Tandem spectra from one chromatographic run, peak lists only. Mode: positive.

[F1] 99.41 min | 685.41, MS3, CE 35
|Product m/z|Rel. Int.|
|:---|:---|
|226.970|162|
|326.027|86|
|328.252|96|
|342.170|100|
|395.165|222|
|423.229|234|
|437.079|77|
|441.337|999|
|455.219|283|
|459.289|235|
|508.147|288|
|526.390|239|
|536.296|279|
|554.382|630|
|568.268|111|
|572.385|115|
|649.282|88|
|667.372|471|

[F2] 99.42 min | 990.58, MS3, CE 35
|Product m/z|Rel. Int.|
|:---|:---|
|419.395|106|
|550.289|164|
|554.487|93|
|630.916|132|
|631.517|241|
|649.466|119|
|667.598|999|
|718.376|87|
|746.339|386|
|761.505|129|
|762.422|158|
|831.094|236|
|831.979|238|
|859.346|141|
|877.494|263|
|962.512|82|
|971.862|89|
|972.600|466|

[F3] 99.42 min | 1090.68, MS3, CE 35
|Product m/z|Rel. Int.|
|:---|:---|
|370.132|489|
|379.405|206|
|395.288|203|
|465.020|625|
|483.234|565|
|513.339|295|
|554.186|224|
|578.009|436|
|596.395|293|
|608.502|257|
|667.532|231|
|721.603|999|
|739.545|323|
|792.490|432|
|846.602|218|
|1054.999|203|
|1072.630|868|
|1073.258|244|

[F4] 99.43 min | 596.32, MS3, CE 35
|Product m/z|Rel. Int.|
|:---|:---|
|370.143|109|
|465.272|80|
|483.142|999|

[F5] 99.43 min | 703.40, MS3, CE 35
|Product m/z|Rel. Int.|
|:---|:---|
|245.032|65|
|328.041|100|
|344.239|95|
|360.123|119|
|413.226|162|
|441.087|209|
|459.221|999|
|473.175|170|
|485.276|51|
|496.413|85|
|526.210|220|
|527.274|72|
|544.144|51|
|554.221|199|
|572.302|365|
|586.372|40|
|590.381|49|
|685.401|183|

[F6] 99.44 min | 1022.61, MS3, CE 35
|Product m/z|Rel. Int.|
|:---|:---|
|501.030|84|
|546.387|158|
|564.051|172|
|582.438|107|
|600.214|85|
|663.323|258|
|681.241|64|
|685.467|999|
|778.253|158|
|794.505|164|
|810.102|78|
|812.448|154|
|863.428|95|
|891.337|297|
|906.556|78|
|909.294|276|
|935.507|107|
|1004.567|445|

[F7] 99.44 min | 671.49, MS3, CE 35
|Product m/z|Rel. Int.|
|:---|:---|
|280.984|92|
|328.120|114|
|342.175|197|
|395.223|175|
|413.251|88|
|423.000|399|
|441.351|999|
|445.199|145|
|455.212|148|
|508.418|120|
|522.221|106|
|526.463|280|
|536.075|205|
|540.597|67|
|554.230|640|
|608.488|117|
|635.311|97|
|653.251|197|

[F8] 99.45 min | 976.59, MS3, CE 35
|Product m/z|Rel. Int.|
|:---|:---|
|324.054|113|
|455.358|133|
|532.359|206|
|536.188|127|
|550.470|95|
|631.235|140|
|634.684|99|
|649.445|203|
|653.412|999|
|667.489|248|
|746.352|151|
|748.429|444|
|817.404|132|
|845.332|306|
|863.348|173|
|877.542|264|
|930.962|138|
|958.549|410|

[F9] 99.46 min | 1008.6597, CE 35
|Product m/z|Rel. Int.|
|:---|:---|
|441.350|84|
|455.256|59|
|536.200|52|
|554.473|80|
|568.310|127|
|649.426|80|
|667.410|244|
|685.548|999|
|764.364|64|
|780.572|68|
|849.418|142|
|859.396|56|
|877.479|207|
|895.526|172|
|990.525|462|

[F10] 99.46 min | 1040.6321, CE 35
|Product m/z|Rel. Int.|
|:---|:---|
|459.313|138|
|487.115|46|
|554.326|48|
|572.437|99|
|582.269|81|
|600.319|119|
|681.368|62|
|685.394|117|
|699.460|93|
|703.442|999|
|796.413|59|
|812.372|88|
|881.514|100|
|891.423|56|
|909.483|194|
|927.446|195|
|1022.018|140|
|1022.669|506|

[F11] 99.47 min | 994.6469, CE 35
|Product m/z|Rel. Int.|
|:---|:---|
|441.321|103|
|455.178|49|
|536.228|62|
|554.456|71|
|568.277|94|
|649.313|77|
|653.458|114|
|657.506|73|
|667.341|156|
|671.450|999|
|685.431|94|
|764.474|71|
|766.552|83|
|835.438|141|
|863.521|156|
|877.563|58|
|895.539|171|
|976.564|613|

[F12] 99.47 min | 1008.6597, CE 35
|Product m/z|Rel. Int.|
|:---|:---|
|441.280|100|
|455.140|97|
|554.446|139|
|568.225|160|
|569.367|87|
|649.216|83|
|667.479|183|
|668.398|146|
|685.386|999|
|686.495|568|
|849.477|111|
|850.435|99|
|877.474|233|
|878.520|174|
|895.705|151|
|896.581|122|
|990.629|402|
|991.661|429|

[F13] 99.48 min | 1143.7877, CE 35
|Product m/z|Rel. Int.|
|:---|:---|
|463.432|823|
|479.366|805|
|493.744|640|
|612.386|661|
|738.586|307|
|770.925|327|
|873.628|329|
|878.704|424|
|1109.718|257|
|1124.936|449|
|1125.543|999|

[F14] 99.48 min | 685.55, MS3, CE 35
|Product m/z|Rel. Int.|
|:---|:---|
|226.933|80|
|328.240|105|
|342.147|82|
|360.296|79|
|395.194|175|
|413.302|73|
|423.053|175|
|437.238|80|
|441.289|999|
|455.250|240|
|459.278|190|
|508.183|233|
|509.392|73|
|526.391|162|
|536.152|300|
|554.308|438|
|568.276|87|
|667.553|276|

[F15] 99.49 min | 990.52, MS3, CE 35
|Product m/z|Rel. Int.|
|:---|:---|
|391.312|80|
|419.303|80|
|436.599|90|
|437.318|113|
|455.466|96|
|504.625|148|
|532.153|209|
|550.321|111|
|554.372|130|
|631.226|424|
|667.578|999|
|746.533|133|
|762.484|331|
|764.459|162|
|831.560|606|
|859.511|262|
|877.488|193|
|972.705|548|

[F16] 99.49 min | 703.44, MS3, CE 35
|Product m/z|Rel. Int.|
|:---|:---|
|245.109|93|
|313.712|69|
|328.185|45|
|342.411|40|
|344.176|110|
|346.199|47|
|360.094|128|
|413.177|226|
|441.195|388|
|459.341|999|
|473.180|158|
|496.446|76|
|526.033|225|
|527.182|54|
|544.410|143|
|554.272|231|
|572.352|508|
|685.470|300|

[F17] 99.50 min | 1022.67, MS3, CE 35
|Product m/z|Rel. Int.|
|:---|:---|
|395.303|99|
|451.169|154|
|564.295|191|
|582.332|94|
|662.455|124|
|663.338|219|
|681.384|73|
|685.440|999|
|778.579|174|
|794.360|111|
|863.348|200|
|891.264|248|
|906.574|88|
|909.600|163|
|923.560|163|
|976.426|79|
|977.535|80|
|1004.521|524|

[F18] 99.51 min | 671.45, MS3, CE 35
|Product m/z|Rel. Int.|
|:---|:---|
|226.996|114|
|328.174|76|
|342.107|85|
|346.213|70|
|394.993|126|
|413.347|57|
|423.192|197|
|441.291|999|
|445.312|91|
|455.323|162|
|508.156|146|
|522.380|59|
|526.452|108|
|536.303|171|
|554.357|447|
|625.245|73|
|635.488|87|
|653.434|277|

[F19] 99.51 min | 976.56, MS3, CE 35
|Product m/z|Rel. Int.|
|:---|:---|
|419.334|108|
|437.257|200|
|532.169|220|
|540.407|122|
|550.407|180|
|554.547|139|
|631.407|294|
|639.628|117|
|649.450|209|
|653.390|999|
|746.410|263|
|748.413|323|
|817.466|287|
|845.387|283|
|859.598|152|
|877.466|401|
|948.480|165|
|958.671|548|

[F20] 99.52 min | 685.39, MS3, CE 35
|Product m/z|Rel. Int.|
|:---|:---|
|281.265|149|
|360.206|86|
|395.278|255|
|423.049|213|
|441.305|999|
|453.458|58|
|455.292|93|
|459.118|162|
|508.118|192|
|509.386|147|
|526.428|188|
|536.238|239|
|554.398|422|
|568.341|74|
|572.413|92|
|582.664|63|
|649.446|72|
|667.563|160|

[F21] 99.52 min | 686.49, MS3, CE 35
|Product m/z|Rel. Int.|
|:---|:---|
|229.153|222|
|342.307|240|
|360.392|328|
|361.376|287|
|395.434|449|
|423.897|237|
|440.530|249|
|441.609|843|
|442.510|856|
|456.176|321|
|459.247|304|
|509.239|751|
|526.363|348|
|536.343|421|
|537.236|999|
|555.395|702|
|640.551|266|
|667.868|373|

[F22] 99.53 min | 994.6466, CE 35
|Product m/z|Rel. Int.|
|:---|:---|
|441.376|92|
|455.196|65|
|508.130|45|
|536.222|58|
|554.358|88|
|568.258|93|
|635.393|45|
|649.440|70|
|653.425|125|
|667.428|144|
|671.443|999|
|764.425|58|
|766.402|86|
|835.404|125|
|863.601|137|
|895.450|188|
|966.498|60|
|976.545|564|

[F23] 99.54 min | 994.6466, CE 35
|Product m/z|Rel. Int.|
|:---|:---|
|441.303|84|
|536.300|48|
|554.366|100|
|568.281|98|
|649.339|53|
|653.422|112|
|667.326|142|
|671.446|999|
|672.480|103|
|764.436|51|
|766.463|51|
|835.433|94|
|863.439|130|
|877.532|47|
|895.470|180|
|958.567|47|
|976.571|533|
|977.570|100|

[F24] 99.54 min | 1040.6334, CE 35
|Product m/z|Rel. Int.|
|:---|:---|
|459.194|78|
|554.283|60|
|572.431|82|
|582.262|56|
|600.211|76|
|681.392|58|
|685.378|88|
|699.272|100|
|703.484|999|
|796.392|48|
|812.633|68|
|881.526|118|
|891.377|45|
|909.443|205|
|927.508|170|
|1012.535|45|
|1022.629|509|

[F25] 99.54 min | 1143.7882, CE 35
|Product m/z|Rel. Int.|
|:---|:---|
|490.797|939|
|578.380|548|
|623.915|283|
|850.693|492|
|860.904|925|
|960.931|363|
|968.885|512|
|1051.377|999|
|1066.514|641|

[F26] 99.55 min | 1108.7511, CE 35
|Product m/z|Rel. Int.|
|:---|:---|
|370.210|158|
|441.274|319|
|465.213|141|
|483.253|437|
|578.330|168|
|596.283|806|
|597.437|196|
|667.440|197|
|677.363|166|
|695.351|735|
|696.411|238|
|739.483|408|
|792.467|153|
|905.470|163|
|923.559|353|
|924.663|176|
|1090.708|999|
|1091.748|656|

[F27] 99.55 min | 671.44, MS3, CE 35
|Product m/z|Rel. Int.|
|:---|:---|
|227.104|126|
|296.051|73|
|326.193|107|
|328.183|259|
|346.210|157|
|395.152|186|
|423.322|198|
|441.224|999|
|445.341|156|
|455.365|145|
|508.106|160|
|526.486|145|
|536.170|225|
|540.274|52|
|554.277|664|
|558.395|58|
|572.519|96|
|653.434|310|

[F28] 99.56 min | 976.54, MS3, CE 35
|Product m/z|Rel. Int.|
|:---|:---|
|427.359|82|
|437.116|138|
|531.869|96|
|532.490|144|
|607.519|105|
|631.220|225|
|649.422|117|
|653.549|999|
|746.310|220|
|748.444|125|
|764.228|193|
|817.413|122|
|845.597|193|
|859.517|138|
|863.532|71|
|877.553|83|
|913.596|78|
|958.548|310|

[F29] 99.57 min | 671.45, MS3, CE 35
|Product m/z|Rel. Int.|
|:---|:---|
|227.040|101|
|326.138|76|
|328.177|161|
|342.041|120|
|346.259|101|
|395.448|157|
|413.384|57|
|423.139|231|
|441.279|999|
|445.295|103|
|455.280|99|
|508.217|205|
|522.282|87|
|526.354|71|
|536.304|231|
|554.357|494|
|635.198|60|
|653.541|283|

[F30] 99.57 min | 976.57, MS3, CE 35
|Product m/z|Rel. Int.|
|:---|:---|
|367.542|76|
|419.391|90|
|532.180|277|
|554.402|125|
|631.406|406|
|649.441|217|
|653.597|999|
|746.477|416|
|747.591|124|
|748.573|316|
|817.503|315|
|845.343|403|
|859.611|177|
|863.370|128|
|877.385|330|
|931.815|98|
|948.719|80|
|958.710|478|

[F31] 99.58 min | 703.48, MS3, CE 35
|Product m/z|Rel. Int.|
|:---|:---|
|229.092|58|
|245.066|67|
|283.137|87|
|328.242|201|
|344.041|230|
|360.225|318|
|413.203|187|
|441.218|215|
|457.124|58|
|459.350|999|
|473.158|239|
|496.466|120|
|526.140|205|
|527.230|55|
|554.133|281|
|572.355|604|
|586.475|84|
|685.538|262|

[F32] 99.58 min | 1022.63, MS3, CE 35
|Product m/z|Rel. Int.|
|:---|:---|
|423.408|235|
|554.483|151|
|564.369|287|
|638.907|164|
|651.387|155|
|663.515|129|
|679.683|158|
|685.325|999|
|699.575|216|
|778.445|266|
|782.568|167|
|793.468|174|
|794.583|596|
|863.638|235|
|891.447|250|
|909.523|515|
|994.491|149|
|1004.616|410|

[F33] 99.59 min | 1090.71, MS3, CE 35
|Product m/z|Rel. Int.|
|:---|:---|
|335.229|89|
|352.190|153|
|370.017|83|
|379.240|150|
|395.118|117|
|465.252|246|
|483.135|149|
|578.230|191|
|596.123|185|
|659.330|86|
|665.349|139|
|667.448|145|
|677.396|394|
|721.536|600|
|739.383|106|
|892.932|92|
|905.546|122|
|1072.725|999|

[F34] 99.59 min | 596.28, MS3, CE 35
|Product m/z|Rel. Int.|
|:---|:---|
|352.232|67|
|370.298|73|
|465.306|41|
|483.218|999|

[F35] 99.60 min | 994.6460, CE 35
|Product m/z|Rel. Int.|
|:---|:---|
|441.289|81|
|455.217|52|
|536.317|55|
|554.360|76|
|568.287|74|
|649.343|52|
|653.389|112|
|667.381|124|
|671.428|999|
|672.520|92|
|764.377|59|
|766.519|46|
|835.395|96|
|863.443|101|
|877.565|45|
|895.445|145|
|976.522|468|
|977.685|91|

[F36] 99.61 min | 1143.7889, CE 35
|Product m/z|Rel. Int.|
|:---|:---|
|820.180|716|
|1097.466|999|

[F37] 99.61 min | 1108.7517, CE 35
|Product m/z|Rel. Int.|
|:---|:---|
|370.211|181|
|441.339|346|
|483.171|393|
|578.331|195|
|596.281|783|
|597.244|196|
|667.438|218|
|677.351|140|
|695.379|755|
|696.376|276|
|739.492|307|
|792.473|134|
|905.448|129|
|923.514|380|
|924.555|113|
|1036.590|135|
|1090.673|999|
|1091.760|569|

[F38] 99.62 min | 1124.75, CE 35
|Product m/z|Rel. Int.|
|:---|:---|
|802.578|372|
|887.813|758|
|940.603|663|
|996.726|449|
|1034.993|999|
|1035.769|478|
|1106.009|223|

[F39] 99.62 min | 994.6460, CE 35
|Product m/z|Rel. Int.|
|:---|:---|
|442.326|75|
|554.339|88|
|555.385|83|
|653.575|77|
|654.488|102|
|667.642|72|
|668.416|122|
|671.400|601|
|672.469|999|
|673.378|93|
|767.542|75|
|836.469|134|
|864.559|171|
|878.475|77|
|895.959|71|
|896.594|175|
|977.575|788|
|978.646|87|

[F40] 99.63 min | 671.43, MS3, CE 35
|Product m/z|Rel. Int.|
|:---|:---|
|227.046|105|
|326.041|99|
|328.171|108|
|342.057|102|
|395.262|182|
|423.127|282|
|441.319|999|
|445.265|115|
|455.143|166|
|508.222|152|
|509.194|76|
|522.349|82|
|526.381|105|
|536.260|151|
|540.289|65|
|554.286|429|
|635.402|64|
|653.472|298|

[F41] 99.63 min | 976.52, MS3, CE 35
|Product m/z|Rel. Int.|
|:---|:---|
|381.176|153|
|419.378|180|
|532.149|203|
|540.310|146|
|631.210|287|
|649.373|315|
|653.498|999|
|718.421|98|
|746.398|292|
|747.841|92|
|748.612|205|
|817.499|400|
|845.463|189|
|860.496|130|
|863.601|156|
|877.628|330|
|948.469|163|
|958.602|707|

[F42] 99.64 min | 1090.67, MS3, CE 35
|Product m/z|Rel. Int.|
|:---|:---|
|370.105|112|
|441.254|387|
|465.067|391|
|578.264|618|
|596.227|267|
|621.583|260|
|649.324|200|
|677.409|267|
|695.466|137|
|721.675|741|
|774.143|223|
|792.349|241|
|842.482|101|
|862.479|164|
|1000.589|139|
|1018.864|141|
|1054.722|101|
|1072.748|999|

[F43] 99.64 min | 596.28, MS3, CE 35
|Product m/z|Rel. Int.|
|:---|:---|
|370.242|112|
|483.214|999|
|578.429|100|

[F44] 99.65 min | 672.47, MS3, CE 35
|Product m/z|Rel. Int.|
|:---|:---|
|227.131|161|
|329.177|111|
|347.244|114|
|395.251|215|
|396.246|119|
|424.235|206|
|441.214|518|
|442.271|999|
|446.322|85|
|456.334|129|
|509.261|249|
|527.444|117|
|537.275|231|
|554.294|177|
|555.382|430|
|559.329|100|
|609.299|101|
|654.499|432|

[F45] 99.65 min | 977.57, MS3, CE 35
|Product m/z|Rel. Int.|
|:---|:---|
|541.487|206|
|551.212|243|
|631.158|367|
|632.328|543|
|635.354|260|
|649.663|215|
|650.452|372|
|653.362|701|
|654.623|999|
|747.563|645|
|748.386|208|
|749.507|598|
|818.603|504|
|846.460|377|
|860.364|409|
|878.675|401|
|949.641|221|
|959.534|628|

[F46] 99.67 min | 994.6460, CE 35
|Product m/z|Rel. Int.|
|:---|:---|
|441.398|88|
|455.195|47|
|536.320|48|
|554.344|77|
|568.303|89|
|649.357|68|
|653.381|119|
|667.446|142|
|671.389|999|
|672.578|93|
|764.324|55|
|766.528|61|
|835.474|99|
|863.506|118|
|877.584|45|
|895.482|188|
|976.590|521|
|977.606|65|

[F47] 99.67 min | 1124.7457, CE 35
|Product m/z|Rel. Int.|
|:---|:---|
|723.937|412|
|787.617|522|
|828.588|770|
|894.767|468|
|993.702|467|
|1065.068|927|
|1086.830|796|
|1106.584|999|

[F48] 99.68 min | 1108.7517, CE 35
|Product m/z|Rel. Int.|
|:---|:---|
|370.169|187|
|441.270|362|
|465.156|126|
|483.164|459|
|578.308|194|
|596.297|751|
|597.309|176|
|667.423|217|
|677.409|166|
|695.379|740|
|696.486|187|
|739.504|260|
|792.477|238|
|923.559|319|
|924.554|120|
|1036.669|128|
|1090.709|999|
|1091.701|602|

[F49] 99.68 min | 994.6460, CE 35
|Product m/z|Rel. Int.|
|:---|:---|
|441.331|88|
|442.360|64|
|554.381|63|
|569.312|82|
|653.456|63|
|654.540|127|
|667.301|67|
|668.406|138|
|671.427|548|
|672.486|999|
|765.341|89|
|767.602|63|
|836.483|120|
|864.306|207|
|878.517|69|
|896.523|253|
|977.563|817|
|978.570|78|

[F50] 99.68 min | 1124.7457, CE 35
|Product m/z|Rel. Int.|
|:---|:---|
|696.679|473|
|755.344|346|
|783.651|949|
|884.764|664|
|906.702|621|
|964.687|999|
|1036.670|633|
|1106.432|378|

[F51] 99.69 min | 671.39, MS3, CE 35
|Product m/z|Rel. Int.|
|:---|:---|
|227.048|154|
|326.076|75|
|328.182|160|
|342.201|57|
|346.333|67|
|395.146|183|
|423.170|197|
|441.331|999|
|445.433|76|
|455.213|176|
|508.297|161|
|509.392|63|
|522.348|115|
|526.534|139|
|536.343|219|
|554.337|428|
|558.359|61|
|653.487|363|

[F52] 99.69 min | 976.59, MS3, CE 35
|Product m/z|Rel. Int.|
|:---|:---|
|409.337|76|
|419.383|91|
|532.195|160|
|536.318|84|
|550.345|64|
|631.316|214|
|635.410|78|
|653.512|999|
|746.480|288|
|747.434|86|
|748.449|140|
|817.345|279|
|845.429|225|
|859.498|78|
|863.376|70|
|877.459|172|
|948.560|157|
|958.537|502|

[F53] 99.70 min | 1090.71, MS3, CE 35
|Product m/z|Rel. Int.|
|:---|:---|
|352.481|138|
|413.310|150|
|441.258|128|
|447.240|208|
|552.208|150|
|554.174|119|
|560.249|242|
|578.389|428|
|596.278|331|
|621.446|114|
|667.422|127|
|677.446|481|
|703.592|128|
|721.353|551|
|792.744|186|
|892.550|209|
|905.732|112|
|1072.721|999|

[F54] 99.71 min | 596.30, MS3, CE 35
|Product m/z|Rel. Int.|
|:---|:---|
|245.034|54|
|352.111|41|
|370.332|87|
|465.069|68|
|483.245|999|
|568.220|107|

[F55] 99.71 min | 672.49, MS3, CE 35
|Product m/z|Rel. Int.|
|:---|:---|
|229.026|137|
|327.272|72|
|328.235|119|
|329.308|155|
|370.571|104|
|396.464|149|
|411.607|107|
|424.142|267|
|438.237|128|
|441.345|706|
|442.388|818|
|446.213|143|
|456.290|101|
|554.273|150|
|555.320|999|
|558.377|65|
|636.415|64|
|654.408|453|

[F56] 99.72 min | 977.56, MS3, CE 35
|Product m/z|Rel. Int.|
|:---|:---|
|533.218|160|
|631.358|186|
|632.174|298|
|650.382|187|
|653.517|478|
|654.562|999|
|747.584|407|
|749.564|418|
|818.205|652|
|836.623|160|
|846.662|350|
|860.080|227|
|860.697|165|
|864.502|231|
|892.477|154|
|949.047|150|
|949.787|189|
|959.712|845|

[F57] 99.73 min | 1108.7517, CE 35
|Product m/z|Rel. Int.|
|:---|:---|
|370.295|134|
|441.359|251|
|465.262|89|
|483.212|375|
|554.413|114|
|578.426|181|
|596.389|600|
|667.425|226|
|677.468|154|
|695.373|583|
|721.608|80|
|739.443|265|
|764.331|121|
|792.457|153|
|905.620|140|
|923.553|278|
|1036.572|83|
|1090.777|999|

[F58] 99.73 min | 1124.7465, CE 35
|Product m/z|Rel. Int.|
|:---|:---|
|416.141|535|
|496.754|599|
|615.201|413|
|742.343|485|
|768.013|620|
|896.869|377|
|938.227|316|
|1060.699|999|
|1088.740|220|

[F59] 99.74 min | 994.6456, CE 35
|Product m/z|Rel. Int.|
|:---|:---|
|441.244|92|
|554.318|94|
|555.310|75|
|569.294|64|
|650.329|89|
|653.335|74|
|654.384|94|
|668.402|111|
|671.474|550|
|672.440|999|
|673.478|99|
|767.517|79|
|836.461|131|
|864.433|185|
|895.858|69|
|896.543|216|
|977.558|769|
|978.548|121|

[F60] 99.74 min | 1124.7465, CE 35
|Product m/z|Rel. Int.|
|:---|:---|
|483.134|660|
|568.089|841|
|609.522|535|
|695.150|999|
|737.653|254|
|786.751|359|
|802.304|304|
|1106.763|304|
|1107.889|381|

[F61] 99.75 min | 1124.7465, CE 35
|Product m/z|Rel. Int.|
|:---|:---|
|411.287|186|
|496.484|999|
|497.502|65|
|681.309|152|
|802.482|44|
|1010.033|44|
|1076.702|270|
|1108.600|122|

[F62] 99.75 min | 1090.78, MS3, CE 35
|Product m/z|Rel. Int.|
|:---|:---|
|352.223|155|
|370.164|266|
|379.207|197|
|441.388|475|
|463.624|155|
|465.322|185|
|483.062|463|
|495.090|186|
|578.302|420|
|596.324|351|
|649.334|332|
|677.265|330|
|677.926|244|
|721.513|948|
|739.573|328|
|747.621|171|
|792.306|329|
|1072.773|999|

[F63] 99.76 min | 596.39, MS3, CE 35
|Product m/z|Rel. Int.|
|:---|:---|
|352.122|51|
|370.136|92|
|483.165|999|
|568.042|53|
|578.177|58|

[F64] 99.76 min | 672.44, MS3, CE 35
|Product m/z|Rel. Int.|
|:---|:---|
|228.059|127|
|229.202|156|
|395.474|225|
|396.347|191|
|423.117|217|
|424.250|258|
|441.287|749|
|442.226|999|
|456.194|142|
|508.923|389|
|527.382|193|
|536.262|129|
|537.271|267|
|554.264|240|
|555.408|921|
|636.486|125|
|653.925|155|
|654.601|303|

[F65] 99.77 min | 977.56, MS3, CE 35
|Product m/z|Rel. Int.|
|:---|:---|
|532.411|142|
|533.349|133|
|632.336|409|
|649.276|121|
|650.357|122|
|653.443|496|
|654.439|999|
|746.328|160|
|747.541|333|
|748.445|386|
|749.475|226|
|817.507|200|
|818.471|400|
|846.343|350|
|860.402|279|
|878.354|329|
|949.684|333|
|959.506|937|

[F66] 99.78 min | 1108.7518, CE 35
|Product m/z|Rel. Int.|
|:---|:---|
|370.126|77|
|441.338|231|
|483.150|376|
|554.344|124|
|572.400|100|
|578.254|191|
|596.170|515|
|667.456|280|
|677.297|85|
|685.403|105|
|695.359|652|
|739.512|205|
|764.289|84|
|792.498|221|
|905.464|107|
|923.582|156|
|1036.492|158|
|1090.680|999|

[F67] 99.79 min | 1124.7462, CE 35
|Product m/z|Rel. Int.|
|:---|:---|
|496.394|224|
|596.026|462|
|637.923|122|
|695.384|857|
|810.300|266|
|846.964|252|
|851.145|363|
|857.407|243|
|923.431|999|
|1025.942|208|
|1061.658|376|

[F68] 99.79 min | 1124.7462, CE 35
|Product m/z|Rel. Int.|
|:---|:---|
|419.407|977|
|496.580|297|
|696.388|779|
|806.736|680|
|929.698|543|
|995.873|696|
|1037.893|212|
|1056.144|751|
|1091.003|645|
|1094.589|601|
|1105.134|999|
|1107.642|703|
|1108.727|434|

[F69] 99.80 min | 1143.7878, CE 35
|Product m/z|Rel. Int.|
|:---|:---|
|450.655|694|
|584.855|185|
|586.684|511|
|845.643|864|
|883.096|298|
|906.889|658|
|1028.592|425|
|1085.265|373|
|1125.778|985|
|1126.956|999|

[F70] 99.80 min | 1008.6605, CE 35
|Product m/z|Rel. Int.|
|:---|:---|
|442.161|96|
|569.428|111|
|570.406|96|
|650.558|109|
|667.319|104|
|668.291|114|
|672.577|173|
|685.444|260|
|686.476|659|
|687.567|498|
|765.767|97|
|851.321|126|
|878.636|154|
|879.585|321|
|896.534|118|
|897.486|284|
|991.587|126|
|992.697|999|

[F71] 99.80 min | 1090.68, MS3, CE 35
|Product m/z|Rel. Int.|
|:---|:---|
|352.250|185|
|370.208|394|
|396.321|167|
|441.380|225|
|464.702|163|
|483.053|402|
|495.439|162|
|578.321|698|
|596.378|407|
|608.415|290|
|621.488|191|
|649.537|247|
|667.563|298|
|677.342|547|
|721.660|922|
|792.268|262|
|1018.466|175|
|1072.642|999|

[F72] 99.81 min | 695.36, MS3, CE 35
|Product m/z|Rel. Int.|
|:---|:---|
|326.131|42|
|344.106|50|
|465.217|182|
|483.075|276|
|483.687|41|
|578.400|96|
|582.604|127|
|596.264|999|
|596.869|41|
|667.671|109|
|677.571|73|

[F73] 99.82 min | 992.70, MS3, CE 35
|Product m/z|Rel. Int.|
|:---|:---|
|396.535|291|
|456.193|192|
|466.278|206|
|505.442|197|
|533.370|341|
|555.378|254|
|651.440|347|
|669.608|999|
|760.425|231|
|763.370|535|
|764.802|231|
|833.405|515|
|861.106|339|
|861.882|184|
|879.372|933|
|907.442|278|
|974.572|802|
|975.491|316|

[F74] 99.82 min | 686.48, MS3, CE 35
|Product m/z|Rel. Int.|
|:---|:---|
|227.179|186|
|360.093|172|
|396.151|251|
|422.939|328|
|424.294|228|
|440.255|190|
|441.396|562|
|442.176|999|
|460.327|137|
|509.258|306|
|527.485|323|
|537.344|214|
|550.436|248|
|554.392|255|
|555.404|957|
|569.562|146|
|579.536|135|
|668.201|701|

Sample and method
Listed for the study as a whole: food metagenome, blank sample
MS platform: LTQ-FT (Thermo Fisher Scientific)
Run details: food: Natto; organism: food metagenome
Study: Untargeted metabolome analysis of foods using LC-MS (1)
